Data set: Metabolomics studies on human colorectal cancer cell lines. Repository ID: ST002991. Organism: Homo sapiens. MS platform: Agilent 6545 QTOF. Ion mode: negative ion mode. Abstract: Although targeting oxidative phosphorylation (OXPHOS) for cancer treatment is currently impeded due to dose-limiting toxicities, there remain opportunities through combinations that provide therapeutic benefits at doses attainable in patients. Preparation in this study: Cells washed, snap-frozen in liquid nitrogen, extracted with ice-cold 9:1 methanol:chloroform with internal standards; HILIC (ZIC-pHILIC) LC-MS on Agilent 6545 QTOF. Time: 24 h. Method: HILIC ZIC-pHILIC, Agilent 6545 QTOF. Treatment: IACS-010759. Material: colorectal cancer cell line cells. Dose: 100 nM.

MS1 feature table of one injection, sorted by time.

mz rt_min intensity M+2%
276.882 28.74 3.1e3 -
776.784 28.74 3.0e3 -
498.843 28.74 2.9e3 -
837.747 28.74 2.4e3 -
214.914 28.75 7.2e3 -
803.775 28.75 6.6e3 -
311.922 28.75 5.7e3 -
561.857 28.75 5.3e3 -
725.798 28.75 5.1e3 -
603.815 28.75 4.9e3 -
214.931 28.75 3.7e3 -
210.900 28.75 3.7e3 -
802.775 28.75 3.5e3 -
483.880 28.75 3.0e3 -
178.927 28.75 3.0e3 -
295.889 28.75 2.9e3 -
829.767 28.75 2.8e3 -
907.746 28.75 2.8e3 -
426.083 28.75 2.1e3 -
100.934 28.76 8.3e3 -
132.923 28.76 8.1e3 -
197.957 28.76 7.1e3 -
302.927 28.76 6.8e3 -
178.911 28.76 5.2e3 -
301.931 28.76 4.1e3 -
100.946 28.76 3.9e3 -
302.948 28.76 3.6e3 -
288.877 28.76 3.4e3 -
197.975 28.76 3.3e3 -
132.938 28.76 3.2e3 -
248.077 28.76 3.0e3 -
115.934 28.77 6.8e3 -
242.979 28.77 5.5e3 -
541.473 28.77 3.2e3 -
347.105 28.77 2.9e3 -
241.964 28.78 4.8e3 -
1047.902 28.79 8.2e3 -
86.012 28.80 2.9e3 -
241.983 28.80 2.8e3 -
166.070 28.85 2.4e3 -
247.454 28.88 6.1e3 -
306.075 28.89 3.3e3 -
335.038 28.89 2.9e3 -
494.992 28.91 3.9e3 -
594.987 28.92 2.4e3 -
538.960 28.92 2.2e3 -
98.957 28.92 2.1e3 -
485.133 28.93 8.3e3 -
484.902 28.93 4.7e3 -
208.042 28.93 4.6e3 -
253.528 28.93 3.1e3 -
298.156 28.93 2.1e3 -
426.076 28.94 2.3e3 -
380.975 28.95 5.7e3 -
79.958 28.95 5.4e3 -
137.954 28.95 5.1e3 -
265.149 28.95 4.8e3 -
560.898 28.95 3.1e3 -
79.969 28.95 2.6e3 -
438.964 28.95 2.4e3 -
90.010 28.96 9.5e3 -
394.997 28.96 6.2e3 -
109.942 28.96 4.1e3 -
331.000 28.96 4.0e3 -
184.937 28.96 3.9e3 -
544.990 28.96 3.8e3 -
335.043 28.96 3.6e3 -
276.064 28.96 2.8e3 -
90.021 28.97 4.7e3 -
430.972 28.97 3.6e3 -
162.956 28.97 3.6e3 -
397.083 28.98 6.4e3 -
276.044 28.98 4.6e3 -
338.993 28.98 2.1e3 -
529.039 28.98 2.1e3 -
291.159 28.98 2.0e3 -
339.221 29.00 7.5e3 -
527.066 29.00 6.4e3 -
165.036 29.00 4.4e3 -
312.192 29.00 3.4e3 -
364.892 29.00 3.4e3 -
471.116 29.00 2.9e3 -
426.080 29.00 2.9e3 -
313.169 29.00 2.6e3 -
99.926 29.00 2.3e3 -
488.960 29.00 2.2e3 -
466.867 29.00 2.2e3 -
332.924 29.00 2.0e3 -
499.148 29.01 8.4e3 -
604.014 29.01 8.0e3 21
513.163 29.01 5.4e3 -
380.926 29.01 3.3e3 -
234.922 29.01 2.5e3 -
132.938 29.01 2.3e3 -
100.946 29.01 2.2e3 -
288.994 29.01 2.2e3 -
502.840 29.01 2.2e3 -
199.954 29.01 2.1e3 -
251.030 29.02 6.9e3 -
474.865 29.02 6.4e3 -
274.883 29.02 3.6e3 -
326.207 29.02 3.1e3 -
577.816 29.02 2.7e3 -
311.900 29.02 2.6e3 -
260.918 29.02 2.2e3 -
288.948 29.02 2.2e3 -
492.858 29.02 2.0e3 -
381.904 29.02 2.0e3 -
726.795 29.02 2.0e3 -
344.041 29.03 7.1e3 -
121.029 29.03 4.7e3 -
485.158 29.03 3.6e3 -
189.035 29.03 3.0e3 -
293.891 29.03 2.9e3 -
441.895 29.03 2.7e3 -
544.869 29.03 2.3e3 -
208.025 29.04 8.8e3 -
344.062 29.04 4.3e3 -
338.916 29.04 4.2e3 -
251.049 29.04 3.5e3 -
589.850 29.04 2.4e3 -
189.048 29.04 2.2e3 -
347.125 29.05 2.7e3 -
209.009 29.05 2.2e3 -
671.095 29.06 2.8e3 -
343.057 29.06 2.7e3 -
163.051 29.06 2.2e3 -
241.983 29.06 2.0e3 -
630.014 29.06 2.0e3 -
183.012 29.08 2.9e3 -
327.182 29.08 2.2e3 -
339.922 29.08 2.2e3 -
294.984 29.09 2.1e3 -
224.020 29.09 2.0e3 -
670.095 29.10 4.8e3 -
254.021 29.11 2.7e3 -
164.003 29.11 2.3e3 -
444.995 29.12 4.1e3 -
560.898 29.13 2.5e3 -
191.018 29.19 2.6e3 -
380.998 29.20 2.6e3 -
605.112 29.20 2.2e3 -
342.028 29.21 2.4e3 -
498.977 29.23 8.1e3 -
499.175 29.23 2.5e3 -
358.879 29.29 2.4e3 -
438.964 29.29 2.2e3 -
396.886 29.30 2.9e3 -
335.922 29.30 2.4e3 -
269.012 29.30 2.3e3 -
436.109 29.31 6.5e3 -
414.876 29.31 2.6e3 -
328.945 29.32 3.2e3 -
634.102 29.32 2.0e3 -
242.980 29.33 2.8e3 -
484.904 29.33 2.4e3 -
434.122 29.35 4.4e3 -
331.000 29.35 3.5e3 -
254.001 29.35 2.4e3 -
77.970 29.37 2.4e3 -
88.988 29.37 2.3e3 -
223.188 29.40 2.5e3 -
294.133 29.40 2.1e3 -
111.013 29.42 3.6e3 -
272.883 29.42 3.5e3 -
267.160 29.42 3.1e3 -
165.018 29.44 7.2e3 -
247.459 29.44 7.1e3 -
335.037 29.44 3.3e3 -
328.944 29.44 3.1e3 -
171.012 29.44 2.8e3 -
485.877 29.44 2.6e3 -
500.150 29.44 2.3e3 -
164.051 29.45 6.4e3 -
406.923 29.45 5.9e3 -
136.937 29.45 3.5e3 -
121.043 29.45 2.7e3 -
335.057 29.45 2.5e3 -
854.166 29.45 2.4e3 -
514.165 29.45 2.2e3 -
339.220 29.46 8.1e3 -
265.151 29.46 4.1e3 -
310.904 29.46 4.1e3 -
528.066 29.46 3.9e3 -
472.943 29.46 3.1e3 -
347.124 29.46 3.0e3 -
411.112 29.46 2.8e3 -
486.134 29.46 2.7e3 -
407.901 29.46 2.6e3 -
358.880 29.46 2.5e3 -
471.116 29.46 2.4e3 -
327.184 29.46 2.3e3 -
451.102 29.46 2.2e3 -
313.170 29.46 2.1e3 -
135.945 29.47 8.9e3 -
335.901 29.47 6.8e3 -
527.066 29.47 6.7e3 -
328.924 29.47 6.2e3 -
396.886 29.47 5.8e3 -
474.842 29.47 5.8e3 -
518.849 29.47 5.4e3 -
292.893 29.47 5.4e3 -
156.004 29.47 4.6e3 -
232.943 29.47 4.2e3 -
189.032 29.47 4.0e3 -
485.158 29.47 4.0e3 -
135.961 29.47 3.8e3 -
441.872 29.47 3.6e3 -
335.922 29.47 3.4e3 -
312.191 29.47 3.3e3 -
137.940 29.47 3.2e3 -
398.064 29.47 3.2e3 -
326.207 29.47 3.1e3 -
622.821 29.47 3.1e3 -
500.839 29.47 3.0e3 -
517.854 29.47 2.9e3 -
343.057 29.47 2.9e3 -
442.870 29.47 2.9e3 -
376.030 29.47 2.8e3 -
617.105 29.47 2.7e3 -
326.050 29.47 2.7e3 -
293.197 29.47 2.6e3 -
395.868 29.47 2.6e3 -
416.111 29.47 2.6e3 -
233.039 29.47 2.6e3 -
173.958 29.47 2.4e3 -
298.157 29.47 2.3e3 -
379.930 29.47 2.3e3 -
155.989 29.48 8.4e3 -
414.877 29.48 5.0e3 -
440.894 29.48 5.0e3 -
338.898 29.48 4.4e3 -
251.048 29.48 3.3e3 -
513.188 29.48 2.6e3 -
257.942 29.48 2.1e3 -
253.527 29.48 2.1e3 -
483.880 29.48 2.1e3 -
344.062 29.49 3.6e3 -
426.079 29.49 3.2e3 -
254.020 29.49 2.7e3 -
472.118 29.49 2.4e3 -
606.854 29.49 2.1e3 -
280.902 29.50 2.1e3 -
250.977 29.56 4.6e3 -
1171.977 29.56 2.4e3 -
670.122 29.59 2.1e3 -
298.913 29.63 2.4e3 -
326.207 29.64 2.4e3 -
528.066 29.64 2.0e3 -
335.042 29.65 2.3e3 -
79.969 29.66 2.4e3 -
293.197 29.66 2.2e3 -
617.100 29.66 2.0e3 -
451.104 29.67 2.0e3 -
418.099 29.68 4.7e3 -
239.158 29.68 2.0e3 -
256.236 29.70 2.0e3 -
337.925 29.72 5.8e3 -
787.181 29.72 4.2e3 -
331.001 29.73 5.8e3 -
538.985 29.73 2.1e3 -
269.012 29.73 2.1e3 -
373.104 29.74 2.2e3 -
480.995 29.74 2.1e3 -
336.920 29.76 3.2e3 -
560.899 29.77 4.7e3 -
111.000 29.81 5.8e3 -
373.085 29.81 3.3e3 -
344.063 29.81 2.4e3 -
326.050 29.82 2.3e3 -
267.160 29.84 2.8e3 -
257.926 29.85 2.4e3 -
416.112 29.86 2.7e3 -
717.597 29.86 2.3e3 -
634.073 29.88 3.4e3 -
430.996 29.88 2.8e3 -
308.150 29.88 2.1e3 -
166.070 29.88 2.1e3 -
444.997 29.89 8.2e3 -
239.159 29.89 2.6e3 -
250.975 29.91 4.0e3 -
171.013 29.91 2.2e3 -
120.054 29.94 4.3e3 -
538.985 29.94 2.0e3 -
498.978 29.95 5.9e3 -
326.209 29.95 2.7e3 -
265.149 29.97 3.7e3 -
247.459 29.99 5.6e3 -
258.940 30.01 5.0e3 -
693.971 30.01 2.3e3 -
462.855 30.01 2.1e3 -
444.996 30.02 7.2e3 -
744.953 30.02 4.9e3 -
397.083 30.02 3.9e3 -
336.919 30.02 2.9e3 -
344.062 30.03 2.9e3 -
416.112 30.03 2.6e3 -
544.991 30.04 6.2e3 -
436.110 30.04 5.8e3 -
191.018 30.04 2.5e3 -
594.963 30.06 6.3e3 -
594.990 30.06 3.4e3 -
560.900 30.07 5.2e3 -
391.093 30.07 3.8e3 -
189.035 30.07 2.6e3 -
440.896 30.07 2.5e3 -
430.996 30.07 2.4e3 -
172.988 30.07 2.0e3 -
251.049 30.08 2.2e3 -
644.960 30.09 4.9e3 -
708.094 30.09 2.7e3 -
257.929 30.09 2.7e3 -
694.984 30.09 2.2e3 -
604.114 30.11 4.1e3 -
166.070 30.12 2.5e3 -
471.965 30.13 9.0e3 -
436.110 30.15 5.8e3 -
380.928 30.15 2.5e3 -
605.110 30.20 2.9e3 -
189.033 30.21 2.8e3 -
269.012 30.21 2.2e3 -
396.870 30.22 2.0e3 -
238.127 30.24 2.4e3 -
254.001 30.26 2.4e3 -
488.986 30.27 8.1e3 -
93.034 30.27 6.3e3 -
267.179 30.27 5.2e3 -
116.929 30.27 4.6e3 -
93.047 30.27 2.9e3 -
256.236 30.27 2.8e3 -
228.990 30.27 2.6e3 -
272.980 30.27 2.5e3 -
92.996 30.27 2.5e3 -
144.061 30.28 9.1e3 -
131.006 30.28 9.1e3 -
245.004 30.28 8.9e3 -
430.973 30.28 7.9e3 -
170.997 30.28 7.2e3 -
223.188 30.28 6.6e3 -
380.998 30.28 5.8e3 -
195.005 30.28 5.5e3 -
194.922 30.28 5.5e3 -
238.996 30.28 5.3e3 -
322.976 30.28 4.4e3 -
171.012 30.28 3.9e3 -
264.160 30.28 3.3e3 -
372.974 30.28 3.2e3 -
422.972 30.28 2.9e3 -
99.926 30.28 2.9e3 -
139.999 30.28 2.5e3 -
445.976 30.28 2.5e3 -
240.998 30.28 2.5e3 -
332.923 30.28 2.2e3 -
788.939 30.28 2.1e3 -
295.003 30.29 8.4e3 -
115.934 30.29 6.6e3 -
688.949 30.29 6.4e3 -
233.020 30.29 6.0e3 -
364.893 30.29 4.8e3 -
480.970 30.29 4.6e3 -
332.903 30.29 4.3e3 -
272.882 30.29 3.5e3 -
100.946 30.29 3.5e3 -
530.966 30.29 3.0e3 -
788.181 30.29 2.8e3 -
242.980 30.29 2.7e3 -
266.172 30.29 2.4e3 -
342.046 30.29 2.4e3 -
199.008 30.29 2.3e3 -
146.025 30.30 9.7e3 -
380.905 30.30 9.6e3 -
132.923 30.30 8.6e3 -
95.980 30.30 8.3e3 -
347.104 30.30 5.6e3 -
291.160 30.30 4.6e3 -
329.093 30.30 4.6e3 -
604.015 30.30 4.6e3 -
132.938 30.30 4.5e3 -
485.159 30.30 4.0e3 -
137.940 30.30 3.9e3 -
508.064 30.30 3.8e3 -
648.025 30.30 3.8e3 -
340.203 30.30 3.6e3 -
471.117 30.30 3.4e3 -
233.039 30.30 3.1e3 -
96.960 30.30 3.1e3 -
291.182 30.30 2.9e3 -
630.015 30.30 2.5e3 -
665.833 30.30 2.5e3 -
172.007 30.30 2.3e3 -
486.877 30.30 2.3e3 -
517.067 30.30 2.2e3 -
118.015 30.30 2.2e3 -
497.168 30.30 2.1e3 -
518.850 30.31 9.3e3 27
135.945 30.31 9.1e3 -
439.876 30.31 8.4e3 -
499.150 30.31 7.9e3 26
416.089 30.31 7.8e3 -
326.187 30.31 7.2e3 -
